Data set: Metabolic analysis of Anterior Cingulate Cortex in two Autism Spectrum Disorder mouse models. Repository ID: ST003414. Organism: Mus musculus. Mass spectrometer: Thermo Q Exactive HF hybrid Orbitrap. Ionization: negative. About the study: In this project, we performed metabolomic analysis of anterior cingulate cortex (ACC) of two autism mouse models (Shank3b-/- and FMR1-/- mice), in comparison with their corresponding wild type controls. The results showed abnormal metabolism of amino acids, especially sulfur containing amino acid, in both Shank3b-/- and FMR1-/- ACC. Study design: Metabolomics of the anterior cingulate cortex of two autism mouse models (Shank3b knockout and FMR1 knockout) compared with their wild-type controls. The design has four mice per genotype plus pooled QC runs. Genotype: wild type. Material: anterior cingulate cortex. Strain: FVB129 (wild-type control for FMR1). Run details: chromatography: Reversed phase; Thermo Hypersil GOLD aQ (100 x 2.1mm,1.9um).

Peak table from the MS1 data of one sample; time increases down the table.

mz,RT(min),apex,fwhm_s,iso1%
220.8998,0.10,1.6e5,2,-
218.8991,0.10,1.1e5,1,-
195.0323,0.10,1.8e5,2,-
164.8962,0.11,1.0e6,1,-
161.8947,0.11,1.0e6,2,-
158.8939,0.11,9.7e5,1,-
117.9293,0.11,4.4e5,1,-
127.0020,0.11,3.0e5,1,-
132.9240,0.11,2.3e5,2,-
114.9347,0.11,1.5e5,1,-
100.9264,0.11,1.0e5,1,-
101.0611,0.27,3.2e5,5,-
116.9290,0.27,9.4e5,1,-
115.9212,0.27,6.7e5,1,-
162.8941,0.27,5.4e5,2,-
141.0175,0.27,4.5e5,1,-
160.8933,0.27,3.6e5,2,-
117.9292,0.27,1.0e5,2,-
115.9211,0.33,8.2e5,1,-
101.0611,0.33,3.8e5,3,-
162.8939,0.33,3.5e5,1,-
160.8932,0.33,2.4e5,2,-
159.8943,0.33,2.2e5,1,-
117.9291,0.33,1.3e5,1,-
132.9239,0.33,1.3e5,1,-
101.0611,0.36,2.8e5,2,-
116.9289,0.39,2.4e5,1,-
162.8939,0.39,1.7e5,1,-
160.8931,0.39,1.1e5,2,-
159.8943,0.39,1.0e5,1,-
156.8952,0.39,9.9e4,2,-
115.9212,0.43,1.1e6,1,-
162.8940,0.43,5.0e5,1,-
141.0175,0.43,3.8e5,1,-
159.8944,0.43,3.2e5,1,-
160.8933,0.43,3.0e5,1,-
156.8954,0.43,2.9e5,2,-
164.8960,0.43,1.9e5,2,-
117.9292,0.43,1.6e5,1,-
132.9240,0.43,1.5e5,1,-
116.9289,0.47,3.1e5,1,-
115.9211,0.47,1.4e5,1,-
162.8939,0.47,1.4e5,1,-
156.8952,0.50,4.7e5,1,-
164.8901,0.52,2.5e5,1,-
161.8947,0.52,9.5e5,1,-
164.8961,0.52,9.5e5,2,-
142.9255,0.52,8.8e5,4,-
158.8939,0.52,8.3e5,2,-
204.9047,0.52,6.7e5,2,-
218.0319,0.52,5.7e5,2,-
201.9051,0.52,4.4e5,2,-
202.9041,0.52,4.3e5,2,-
219.0280,0.52,4.0e5,2,-
198.9061,0.52,4.0e5,2,-
206.9068,0.52,2.5e5,2,-
203.9055,0.52,2.4e5,2,-
200.9043,0.52,2.4e5,2,-
217.0355,0.52,2.3e5,2,-
141.9291,0.52,2.2e5,4,-
200.8595,0.52,1.8e5,2,-
179.0147,0.52,1.1e5,23,-
116.9214,0.53,1.1e6,4,-
130.9447,0.53,9.1e5,3,-
132.9240,0.53,8.6e5,4,-
204.9431,0.53,7.0e5,3,-
161.9361,0.53,5.1e5,5,-
203.9467,0.53,4.0e5,2,-
210.9222,0.53,3.2e5,4,-
100.9263,0.53,2.9e5,6,-
131.0142,0.53,2.8e5,2,-
221.0247,0.53,2.7e5,2,-
276.8343,0.53,2.7e5,3,-
117.9196,0.53,2.5e5,5,-
278.8348,0.53,2.3e5,2,-
176.9099,0.53,2.2e5,1,-
130.0178,0.53,2.0e5,2,-
213.9000,0.53,1.7e5,3,-
173.9102,0.53,1.5e5,4,-
170.9112,0.53,1.4e5,1,-
149.0248,0.53,1.2e5,2,-
178.9119,0.53,1.0e5,1,-
150.8908,0.53,9.9e4,6,-
564.8421,0.53,1.1e6,4,-
316.9796,0.53,1.1e6,6,-
565.8397,0.53,1.1e6,3,52
471.8512,0.53,1.1e6,2,-
176.9611,0.53,1.1e6,2,-
563.8442,0.53,1.0e6,2,-
176.9508,0.53,8.4e5,2,-
175.9630,0.53,8.3e5,2,-
491.8570,0.53,7.4e5,2,-
310.9030,0.53,7.3e5,3,-
346.8793,0.53,7.1e5,3,-
502.8791,0.53,6.8e5,2,-
211.9292,0.53,6.7e5,5,-
176.9708,0.53,6.4e5,6,-
493.9393,0.53,6.2e5,2,-
192.9820,0.53,6.0e5,2,-
535.8665,0.53,5.8e5,2,-
445.8521,0.53,5.4e5,2,-
311.9206,0.53,5.4e5,2,-
384.9020,0.53,5.4e5,2,-
107.9268,0.53,5.2e5,2,-
222.9558,0.53,5.1e5,8,-
441.8562,0.53,4.7e5,2,-
343.9001,0.53,4.6e5,4,-
318.9742,0.53,4.6e5,4,-
106.9189,0.53,4.4e5,4,-
359.9033,0.53,4.4e5,2,-
450.9309,0.53,4.3e5,3,-
465.9453,0.53,4.2e5,2,-
635.7973,0.53,3.9e5,2,-
341.8942,0.53,3.8e5,3,-
218.9589,0.53,3.8e5,6,-
113.9267,0.53,3.8e5,3,-
207.9530,0.53,3.6e5,4,-
466.9433,0.53,3.5e5,2,-
475.8439,0.53,3.5e5,2,-
411.8264,0.53,3.5e5,4,-
494.9374,0.53,3.5e5,3,-
278.0212,0.53,3.4e5,2,-
270.9432,0.53,3.4e5,4,-
340.9330,0.53,3.3e5,2,-
455.7946,0.53,3.1e5,2,-
408.8324,0.53,3.1e5,4,-
555.8505,0.53,3.0e5,2,-
492.9423,0.53,2.9e5,3,-
517.8549,0.53,2.9e5,2,-
245.9844,0.53,2.9e5,6,-
495.9356,0.53,2.8e5,2,-
386.8843,0.53,2.6e5,5,-
259.9997,0.53,2.6e5,3,-
178.9477,0.53,2.4e5,2,-
460.8398,0.53,2.4e5,3,-
554.8524,0.53,2.4e5,2,-
217.9611,0.53,2.4e5,4,-
131.9731,0.53,2.4e5,3,-
463.8629,0.53,2.2e5,3,-
210.9317,0.53,2.0e5,8,-
178.9664,0.53,1.9e5,5,-
100.9340,0.55,8.1e5,3,-
342.9023,0.55,5.3e5,4,-
115.9438,0.55,1.4e5,3,-
188.8802,0.55,1.4e5,4,-
335.9758,0.55,1.2e5,5,-
209.9485,0.55,1.1e5,4,-
115.8988,0.55,1.0e5,3,-
438.9117,0.55,1.0e5,4,-
163.9531,0.55,9.8e4,35,-
449.8989,0.56,1.2e6,5,23
211.9198,0.56,1.1e6,8,-
233.8677,0.56,1.1e6,4,-
117.9291,0.56,8.1e5,16,-
446.9053,0.56,8.0e5,5,-
409.8301,0.56,6.4e5,4,-
232.8701,0.56,5.0e5,6,-
235.9852,0.56,3.8e5,9,-
229.9305,0.56,3.7e5,33,-
433.8874,0.56,3.6e5,4,-
217.0036,0.56,3.0e5,36,-
406.8904,0.56,2.9e5,5,-
434.8853,0.56,2.8e5,5,-
389.8770,0.56,2.7e5,5,-
234.9873,0.56,2.6e5,7,-
167.9300,0.56,2.4e5,10,-
234.8656,0.56,2.0e5,5,-
470.8827,0.56,1.6e5,3,-
303.9616,0.56,1.5e5,7,-
353.9440,0.56,1.4e5,5,-
344.8978,0.56,1.4e5,4,-
435.8831,0.56,1.3e5,4,-
272.9393,0.56,1.3e5,7,-
469.8851,0.56,1.2e5,3,-
142.0207,0.56,1.2e5,8,-
178.9719,0.56,1.2e5,11,-
213.9270,0.56,1.1e5,7,-
116.9515,0.56,1.1e5,6,-
399.9810,0.56,1.1e5,4,-
404.8945,0.56,1.1e5,5,-
236.0434,0.58,3.2e5,4,-
184.8962,0.58,1.7e5,7,-
257.9256,0.58,1.2e5,33,-
236.0357,0.59,2.9e5,5,-
129.0926,0.59,2.3e5,38,-
112.0521,0.59,2.1e5,39,-
235.0377,0.59,1.7e5,3,-
116.9056,0.59,1.1e5,6,-
116.9309,0.62,1.2e5,9,-
146.0252,0.64,8.4e5,24,8
235.9054,0.64,2.9e5,5,-
234.9081,0.64,1.7e5,5,-
234.9150,0.68,1.4e5,2,-
135.0456,0.69,1.1e5,37,-
235.9098,0.70,3.0e5,5,-
171.0206,0.70,2.2e5,34,-
234.9122,0.70,1.8e5,4,-
116.9312,0.70,1.1e5,1,-
236.0429,0.71,2.0e5,2,-
235.0447,0.71,1.2e5,2,-
